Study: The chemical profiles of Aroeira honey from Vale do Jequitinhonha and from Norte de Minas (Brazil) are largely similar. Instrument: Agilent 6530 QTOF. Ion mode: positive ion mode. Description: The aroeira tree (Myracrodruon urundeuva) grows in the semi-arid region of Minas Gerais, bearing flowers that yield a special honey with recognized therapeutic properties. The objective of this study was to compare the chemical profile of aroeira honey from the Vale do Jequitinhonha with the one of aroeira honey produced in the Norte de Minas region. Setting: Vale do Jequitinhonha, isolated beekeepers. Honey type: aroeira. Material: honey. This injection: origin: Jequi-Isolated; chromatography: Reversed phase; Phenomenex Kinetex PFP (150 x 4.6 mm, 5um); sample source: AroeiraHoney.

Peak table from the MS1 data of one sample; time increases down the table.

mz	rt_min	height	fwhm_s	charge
217.104	6.53	2.5e3	4	-
274.107	6.53	2.0e3	11	-
150.092	6.53	1.6e3	15	-
218.080	6.53	1.5e3	4	-
170.996	6.53	1.4e3	6	-
710.193	6.53	1.0e3	11	-
127.039	6.54	2.7e3	9	-
715.200	6.54	1.5e3	12	1
546.151	6.54	1.3e3	7	-
144.079	6.54	2.2e3	16	-
388.081	6.54	1.3e3	7	-
190.086	6.54	1.1e3	12	-
105.032	6.54	1.1e3	9	-
202.087	6.54	1.0e3	7	-
709.191	6.55	2.4e3	8	-
298.129	6.55	1.8e3	5	-
143.058	6.55	1.6e3	11	-
333.108	6.55	1.1e3	11	-
420.034	6.55	1.0e3	12	-
464.063	6.56	2.2e3	13	-
250.167	6.56	9.6e2	2	-
280.117	6.57	2.1e3	6	-
412.090	6.57	1.8e3	9	-
247.144	6.57	1.6e3	3	-
268.118	6.57	1.5e3	5	-
699.230	6.58	2.9e3	10	1
418.036	6.58	2.1e3	14	-
244.097	6.58	1.8e3	13	-
145.049	6.58	1.1e3	9	-
262.111	6.58	1.1e3	4	-
132.105	6.58	1.1e3	6	-
721.212	6.58	9.5e2	12	-
204.102	6.59	2.1e3	5	-
228.104	6.59	1.4e3	4	-
222.111	6.59	1.2e3	4	-
276.055	6.59	2.4e3	13	-
405.174	6.59	2.3e3	5	-
135.092	6.59	2.3e3	5	-
382.059	6.59	2.3e3	11	-
163.123	6.59	2.2e3	4	-
121.029	6.59	1.9e3	16	-
314.099	6.59	1.4e3	6	-
368.095	6.59	1.4e3	7	-
677.240	6.59	1.3e3	11	1
515.188	6.60	1.7e3	6	1
264.056	6.60	1.7e3	9	-
266.128	6.60	1.6e3	11	-
731.171	6.60	1.4e3	11	1
320.112	6.60	1.2e3	4	-
470.166	6.61	2.8e3	4	-
529.153	6.61	2.3e3	5	1
387.163	6.61	2.0e3	5	-
117.058	6.61	1.8e3	7	-
723.196	6.61	1.4e3	4	-
499.162	6.61	1.4e3	5	-
257.981	6.61	1.3e3	7	-
547.139	6.61	1.2e3	5	-
134.098	6.61	1.1e3	5	-
220.095	6.61	1.1e3	4	-
243.122	6.61	1.0e3	6	-
387.086	6.61	1.0e3	5	-
385.084	6.62	2.6e3	3	-
539.160	6.62	1.9e3	4	-
556.170	6.62	1.7e3	4	1
542.186	6.62	1.7e3	4	-
499.168	6.62	1.5e3	6	-
375.118	6.62	1.4e3	4	-
572.141	6.62	1.3e3	3	-
544.113	6.62	1.0e3	7	-
355.130	6.62	1.0e3	4	-
188.068	6.63	3.9e3	5	1
520.203	6.63	3.7e3	4	1
255.982	6.63	3.1e3	5	-
302.009	6.63	2.9e3	6	-
518.212	6.63	2.9e3	3	1
701.215	6.63	2.5e3	3	1
549.166	6.63	1.7e3	4	-
392.096	6.63	1.7e3	7	1
546.141	6.63	1.5e3	6	-
734.190	6.63	1.4e3	5	-
205.038	6.63	1.4e3	5	-
421.061	6.63	1.4e3	4	1
569.118	6.63	1.2e3	7	-
752.147	6.63	1.2e3	8	-
1104.246	6.63	1.2e3	5	1
101.039	6.63	1.1e3	6	-
730.163	6.63	9.6e2	9	-
365.106	6.64	2.8e3	9	-
528.146	6.64	2.7e3	7	-
391.095	6.64	2.4e3	5	-
299.114	6.64	2.3e3	7	1
694.221	6.64	1.8e3	10	-
553.146	6.64	1.7e3	6	-
250.041	6.64	1.6e3	4	-
517.179	6.64	1.4e3	5	-
373.105	6.64	1.3e3	17	-
230.079	6.64	1.3e3	9	-
407.066	6.64	1.3e3	4	-
234.060	6.64	1.1e3	3	-
317.982	6.64	9.9e2	4	-
